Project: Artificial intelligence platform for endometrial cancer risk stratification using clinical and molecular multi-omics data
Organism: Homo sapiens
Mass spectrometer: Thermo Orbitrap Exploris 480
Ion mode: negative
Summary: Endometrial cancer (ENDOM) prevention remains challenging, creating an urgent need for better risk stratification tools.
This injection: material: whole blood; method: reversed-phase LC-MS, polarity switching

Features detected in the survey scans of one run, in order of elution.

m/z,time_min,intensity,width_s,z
103.040,3.86,1.2e6,5,-
188.093,3.86,6.1e5,6,-
360.137,3.88,2.0e6,4,1
316.147,3.88,1.9e6,4,1
115.921,3.88,1.0e6,12,-
100.934,3.88,9.5e5,13,-
420.158,3.88,8.6e5,3,1
158.939,3.88,8.4e5,161,-
275.108,3.88,7.6e5,3,-
165.019,3.89,1.7e6,6,-
274.039,3.89,6.6e5,7,-
138.056,3.90,1.5e6,5,1
121.029,3.90,1.3e6,37,-
134.061,3.90,9.6e5,7,1
295.130,3.90,7.6e5,4,-
243.171,3.91,1.7e6,4,1
217.017,3.91,1.5e6,9,1
261.125,3.91,1.1e6,4,1
260.054,3.91,1.1e6,7,1
212.002,3.91,6.0e5,3,-
116.929,3.92,4.1e6,28,-
232.975,3.93,4.3e6,113,-
374.992,3.93,8.8e5,58,-
103.040,3.95,1.2e6,4,-
115.921,3.97,1.2e6,5,-
166.051,3.98,6.6e5,4,-
650.791,3.98,5.8e5,5,2
188.035,3.98,5.7e5,9,-
103.040,3.99,1.2e6,3,-
465.990,3.99,6.3e5,84,-
100.934,4.00,1.2e6,7,-
190.051,4.00,7.5e5,5,-
87.045,4.00,7.2e5,9,-
174.002,4.00,6.2e5,12,-
218.997,4.01,2.9e6,3,1
236.992,4.01,1.4e6,66,1
93.034,4.01,6.6e5,2,-
299.006,4.02,2.4e6,84,-
79.957,4.02,6.3e5,3,-
359.015,4.02,5.8e5,58,-
345.107,4.03,1.8e6,6,1
297.055,4.03,8.5e5,7,-
79.957,4.05,1.7e6,3,-
368.972,4.05,1.7e6,3,-
145.062,4.05,1.6e6,7,-
172.098,4.05,6.3e5,4,-
94.038,4.05,5.9e5,4,-
257.969,4.06,2.5e6,5,1
461.965,4.06,1.8e6,67,-
173.991,4.06,1.3e6,4,-
543.968,4.07,8.0e5,56,-
103.040,4.08,1.4e6,11,-
178.055,4.08,8.6e5,5,-
234.976,4.09,8.6e5,171,-
151.040,4.12,1.0e6,6,-
107.050,4.12,8.5e5,6,-
233.043,4.12,7.6e5,5,-
73.029,4.13,1.0e6,3,-
214.033,4.13,9.1e5,12,-
96.960,4.14,2.0e6,17,-
96.970,4.14,2.0e6,17,-
583.273,4.14,7.0e5,5,-
277.156,4.16,6.1e5,6,-
213.074,4.17,1.3e6,7,1
203.002,4.19,2.6e6,5,1
73.029,4.19,8.0e5,7,-
255.089,4.19,6.1e5,4,-
241.119,4.20,2.6e6,5,1
115.921,4.21,1.2e6,5,-
240.085,4.22,1.4e6,7,1
641.317,4.23,2.0e6,4,2
100.934,4.23,1.5e6,14,-
103.040,4.23,1.4e6,5,-
159.066,4.24,9.3e5,5,-
261.007,4.24,7.0e5,5,-
363.120,4.24,7.0e5,4,-
463.012,4.24,6.4e5,52,-
116.929,4.26,4.9e6,27,-
268.942,4.26,7.2e5,58,-
132.082,4.28,1.2e6,5,1
158.119,4.29,3.0e6,4,1
381.009,4.29,1.0e6,72,-
240.122,4.29,7.3e5,4,-
343.140,4.31,2.4e6,5,1
185.082,4.31,1.8e6,3,1
103.040,4.31,1.2e6,5,1
83.025,4.31,6.1e5,36,-
215.092,4.32,9.9e5,5,-
115.076,4.32,7.5e5,5,-
145.087,4.32,6.2e5,4,-
174.002,4.33,6.8e5,14,-
146.025,4.34,1.3e6,6,-
135.045,4.35,7.1e5,7,-
216.049,4.35,6.5e5,13,-
215.002,4.37,6.1e6,7,1
387.026,4.37,8.3e5,36,-
217.108,4.37,7.2e5,4,-
89.024,4.38,6.5e6,3,-
274.070,4.38,2.5e6,7,1
96.960,4.38,1.6e6,6,-
250.025,4.38,5.6e5,6,-
146.966,4.39,2.2e6,14,-
100.934,4.39,2.0e6,17,-
277.044,4.39,1.6e6,5,1
350.056,4.39,6.0e5,7,-
96.970,4.40,1.8e6,4,-
401.240,4.40,1.2e6,4,1
167.035,4.41,9.2e5,6,-
275.104,4.41,8.9e5,5,1
143.071,4.41,6.6e5,9,-
79.957,4.41,6.5e5,3,-
296.980,4.42,1.1e6,3,-
294.005,4.43,1.2e6,4,1
172.098,4.43,1.1e6,6,-
398.086,4.43,7.3e5,3,-
179.035,4.43,7.0e5,7,-
202.987,4.43,5.4e5,44,-
418.021,4.44,1.6e6,5,1
630.287,4.44,6.0e5,3,2
96.960,4.45,2.0e6,3,-
83.014,4.46,5.7e6,5,1
240.988,4.46,5.4e6,4,1
589.051,4.46,4.6e6,3,1
341.019,4.46,2.2e6,5,1
387.033,4.46,1.3e6,3,1
169.014,4.46,8.0e5,5,-
81.035,4.46,6.7e5,5,-
325.042,4.46,6.4e5,5,1
595.068,4.46,5.9e5,3,-
423.022,4.46,5.5e5,5,-
295.043,4.48,3.5e6,5,1
766.835,4.48,1.4e6,4,2
335.047,4.48,9.6e5,3,-
347.036,4.48,9.1e5,5,-
319.005,4.48,8.2e5,3,-
181.014,4.48,6.5e5,5,-
340.000,4.49,1.8e6,7,-
313.065,4.49,1.7e6,4,1
96.970,4.49,1.7e6,4,-
215.092,4.49,1.3e6,5,-
103.040,4.49,1.1e6,10,-
357.029,4.49,6.3e5,3,-
245.012,4.49,5.8e5,5,-
73.029,4.50,8.7e5,23,-
251.017,4.50,7.7e5,7,-
604.315,4.50,7.0e5,3,2
96.960,4.51,2.0e6,7,-
316.167,4.51,7.7e5,4,-
121.030,4.52,2.3e6,9,1
96.970,4.52,1.6e6,13,-
116.929,4.53,5.2e6,33,-
107.050,4.53,1.6e6,4,1
78.959,4.53,1.1e6,3,-
225.124,4.53,5.6e5,4,-
151.040,4.54,1.0e6,5,1
273.034,4.55,5.0e6,5,1
103.040,4.55,1.3e6,3,-
243.135,4.56,2.2e6,5,1
147.045,4.56,8.5e5,6,-
215.083,4.56,7.3e5,3,-
165.056,4.57,4.9e6,6,1
206.082,4.57,2.3e6,5,1
83.025,4.57,8.6e5,22,-
201.113,4.59,1.6e6,4,1
130.087,4.59,8.5e5,18,-
296.980,4.59,8.0e5,10,-
208.062,4.59,6.9e5,5,-
116.972,4.60,4.4e6,13,-
112.986,4.60,3.6e6,4,-
268.801,4.60,3.5e6,3,-
126.905,4.60,2.8e6,2,-
96.960,4.60,2.4e6,3,-
96.922,4.60,2.0e6,2,-
313.065,4.60,1.8e6,4,-
215.033,4.60,1.6e6,3,-
118.969,4.60,1.5e6,2,-
119.947,4.60,1.2e6,25,-
335.047,4.60,1.2e6,3,-
146.983,4.60,1.2e6,3,-
168.914,4.60,7.2e5,5,-
79.957,4.60,6.9e5,9,-
176.981,4.60,6.5e5,27,-
357.029,4.60,6.4e5,3,-
108.902,4.60,5.9e5,5,-
192.959,4.61,1.9e6,34,-
347.003,4.61,9.9e5,13,-
401.954,4.61,9.2e5,13,-
269.961,4.61,8.6e5,8,-
201.038,4.61,6.2e5,5,-
132.030,4.61,5.6e5,12,-
112.986,4.62,1.4e6,5,-
194.956,4.62,6.4e5,26,-
202.108,4.63,1.2e6,7,1
186.114,4.64,3.8e6,4,1
78.959,4.64,1.1e6,6,-
604.316,4.64,1.1e6,5,2
228.990,4.64,7.8e5,3,-
96.960,4.66,1.7e6,3,-
223.020,4.67,8.7e5,174,-
195.066,4.69,1.9e6,4,1
